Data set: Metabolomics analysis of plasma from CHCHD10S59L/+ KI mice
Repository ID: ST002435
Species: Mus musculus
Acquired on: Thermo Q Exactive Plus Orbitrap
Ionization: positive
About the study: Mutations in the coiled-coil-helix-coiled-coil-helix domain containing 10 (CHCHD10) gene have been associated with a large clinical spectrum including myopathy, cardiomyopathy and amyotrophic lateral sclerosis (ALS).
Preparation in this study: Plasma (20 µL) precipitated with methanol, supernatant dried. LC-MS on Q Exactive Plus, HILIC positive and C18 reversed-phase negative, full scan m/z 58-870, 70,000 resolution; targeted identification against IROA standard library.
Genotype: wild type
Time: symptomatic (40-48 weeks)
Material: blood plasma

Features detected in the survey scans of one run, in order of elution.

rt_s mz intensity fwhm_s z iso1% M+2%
107 210.161 1.9e6 1 - - -
107 311.234 1.6e6 1 - - -
107 270.182 1.5e6 1 - - -
107 139.123 1.1e6 1 - - -
107 226.181 1.1e6 1 - - -
107 228.160 1.0e6 2 - - -
107 104.108 9.9e5 2 - - -
107 97.102 7.8e5 3 - - -
107 86.097 7.2e5 2 - - -
107 167.155 6.9e5 1 - - -
107 190.108 6.0e5 5 - - -
107 111.092 5.7e5 3 - - -
107 303.192 5.1e5 4 - - -
107 300.193 5.1e5 3 - - -
107 220.097 3.8e6 10 - - -
107 195.077 1.5e6 6 - - -
108 126.055 6.0e5 13 - - -
108 73.040 8.9e5 5 - - -
108 326.234 5.5e5 9 - - -
110 195.123 2.5e6 9 - - -
110 93.045 3.0e6 11 - - -
110 140.054 2.6e6 5 - - -
110 122.037 5.9e5 7 - - -
111 230.139 9.8e5 7 1 13 -
111 62.038 1.6e6 5 - - -
111 102.067 1.4e6 10 - - -
112 362.255 6.7e5 10 1 28 -
112 141.041 7.7e5 2 - - -
113 62.044 2.3e6 6 - - -
113 259.166 2.2e6 8 - - -
113 104.108 6.8e5 1 - - -
113 151.006 6.8e5 1 - - -
113 86.097 5.6e5 1 - - -
113 118.087 2.3e6 1 - - -
113 616.179 7.6e5 2 - - -
113 719.061 5.9e5 8 - - -
114 173.067 1.6e6 13 1 7 -
114 130.062 1.0e6 14 - - -
114 126.092 7.2e5 6 - - -
114 61.028 6.1e5 5 - - -
115 375.211 2.8e6 9 1 29 -
115 172.153 2.5e6 15 - - -
115 180.102 5.5e5 18 - - -
115 255.098 2.3e6 5 - - -
115 118.087 2.2e6 9 - - -
115 153.091 1.7e6 2 1 11 -
115 220.119 1.2e6 1 - - -
115 63.045 6.0e5 9 - - -
115 104.108 5.4e5 2 - - -
115 226.181 5.3e5 2 - - -
115 151.006 5.1e5 2 - - -
115 282.280 5.1e5 2 - - -
115 325.250 3.0e6 2 1 21 -
115 62.038 1.4e6 5 - - -
115 337.261 1.2e6 1 - - -
115 616.179 1.1e6 2 1 48 -
115 155.126 1.0e6 15 - - -
115 240.171 1.0e6 2 - - -
115 137.096 9.1e5 9 - - -
115 311.234 8.5e5 2 - - -
115 270.182 7.5e5 2 - - -
115 341.244 5.6e5 2 - - -
116 62.044 2.2e6 2 - - -
117 197.129 2.1e6 16 1 14 -
117 285.084 1.6e6 13 1 13 -
117 140.048 1.6e6 8 - - -
117 245.078 3.2e6 12 - - -
117 236.092 1.9e6 8 1 16 -
117 141.041 1.1e6 5 - - -
117 95.061 1.1e6 7 - - -
117 211.108 8.3e5 5 - - -
117 138.055 8.0e5 12 - - -
117 227.103 5.6e5 10 - - -
118 62.045 1.4e6 2 - - -
118 141.041 1.3e6 7 - - -
118 204.087 1.1e6 7 1 15 -
118 186.077 6.8e5 9 - - -
118 185.093 5.3e5 12 - - -
119 325.250 1.9e6 1 - - -
119 616.179 7.4e5 1 - - -
119 311.234 5.5e5 2 - - -
119 184.047 7.6e5 14 - - -
119 139.094 6.1e5 6 - - -
119 715.067 2.5e6 24 - - -
119 495.064 8.9e5 22 - - -
119 170.033 6.5e5 14 - - -
119 497.061 2.6e6 22 - - -
119 442.061 1.5e6 22 - - -
120 209.056 3.1e6 13 - - -
120 85.029 1.2e6 12 - - -
120 179.046 9.2e5 12 - - -
120 256.176 5.4e5 11 - - -
120 259.130 1.1e6 8 1 12 -
121 499.058 3.2e6 23 - - -
121 501.056 2.6e6 22 - - -
121 717.064 1.4e6 33 - - -
121 503.053 1.3e6 22 - - -
121 315.135 1.2e6 8 - - -
121 145.050 9.8e5 11 - - -
121 605.065 5.1e5 13 - - -
121 607.062 5.1e5 12 - - -
121 97.029 9.8e5 9 - - -
121 216.087 8.9e5 7 - - -
122 212.113 6.9e5 9 - - -
122 130.160 1.2e6 4 - - -
122 210.063 7.5e5 10 - - -
123 125.016 1.5e6 6 1 7 28
123 153.091 8.0e5 8 - - -
123 179.063 6.8e5 6 - - -
123 207.058 2.7e6 6 1 14 -
124 285.182 3.0e6 10 1 16 -
124 176.129 1.7e6 12 1 12 -
124 150.055 8.4e5 10 - - -
124 141.091 3.6e6 12 1 10 -
124 158.118 2.2e6 14 - - -
124 97.066 1.2e6 12 - - -
124 168.066 7.1e5 11 - - -
124 109.102 1.5e6 8 - - -
125 256.301 5.8e5 6 1 23 -
125 266.114 9.7e5 9 - - -
125 204.070 8.2e5 8 - - -
125 188.092 7.3e5 6 - - -
126 333.164 1.4e6 4 1 20 -
126 221.111 8.8e5 4 1 13 -
128 98.036 7.0e5 8 - - -
129 154.070 5.6e5 9 - - -
129 108.045 5.4e5 10 - - -
130 177.066 6.8e5 9 - - -
131 319.148 5.1e5 5 1 21 -
132 138.043 7.8e5 15 - - -
132 136.040 2.1e6 9 - - -
132 187.087 1.2e6 3 - - -
132 305.133 1.6e6 3 1 20 5
133 177.044 2.1e6 25 - - -
133 444.058 3.8e6 25 - - -
133 340.048 3.7e6 28 - - -
133 336.054 2.4e6 28 - - -
133 342.045 1.7e6 25 - - -
133 391.055 1.3e6 25 - - -
133 709.076 1.3e6 24 - - -
133 393.052 1.3e6 25 - - -
133 395.049 7.3e5 23 - - -
133 181.038 6.7e5 28 - - -
133 389.058 6.2e5 25 - - -
133 190.072 3.3e6 6 - - -
133 151.031 1.0e6 4 1 11 33
133 181.060 9.1e5 3 - - -
134 179.063 2.6e6 3 - - -
134 165.047 6.2e5 3 - - -
134 180.066 6.1e5 6 - - -
134 220.089 5.6e5 3 - - -
134 130.050 3.7e6 6 1 7 -
134 285.048 1.8e6 24 - - -
134 172.061 1.3e6 6 1 9 -
134 287.045 1.0e6 23 - - -
134 148.061 9.2e5 6 - - -
134 713.070 3.0e6 24 - - -
134 448.052 2.6e6 25 - - -
134 711.073 2.5e6 25 - - -
134 179.041 2.1e6 24 - - -
134 450.049 1.1e6 24 - - -
134 283.051 1.0e6 23 - - -
134 84.045 8.9e5 11 - - -
134 150.128 1.3e6 8 - - -
135 552.061 6.1e5 19 - - -
135 158.045 5.6e5 9 - - -
135 553.060 5.5e5 19 - - -
135 136.113 1.9e6 22 - - -
137 142.123 1.7e6 2 - - -
137 188.129 1.5e6 2 1 11 -
137 124.113 1.3e6 1 - - -
137 325.250 6.9e5 1 - - -
137 153.091 6.7e5 2 - - -
137 125.097 6.6e5 2 - - -
137 152.107 5.2e5 2 - - -
138 175.087 8.3e5 4 - - -
138 137.027 6.1e5 5 - - -
139 305.133 2.0e6 3 1 20 -
139 69.034 1.3e6 5 - - -
139 159.066 7.6e5 12 - - -
139 99.045 6.5e5 21 - - -
140 198.044 7.3e5 5 - - -
140 172.097 6.4e5 7 - - -
140 258.171 1.9e6 2 1 14 -
140 247.014 1.7e6 6 - - -
140 202.071 5.9e5 5 - - -
140 256.155 5.1e5 4 - - -
140 140.107 2.4e6 4 1 9 -
140 126.022 2.3e6 3 - - -
140 264.040 1.1e6 6 - - -
140 324.062 6.0e5 6 - - -
140 190.108 5.7e5 6 - - -
140 156.066 5.6e5 5 - - -
141 228.124 1.6e6 5 1 11 -
141 157.050 1.3e6 4 - - -
141 175.061 1.1e6 5 - - -
141 154.017 9.8e5 2 - - -
141 279.138 7.4e5 3 - - -
141 334.166 5.7e5 3 - - -
141 480.279 2.0e6 6 1 29 -
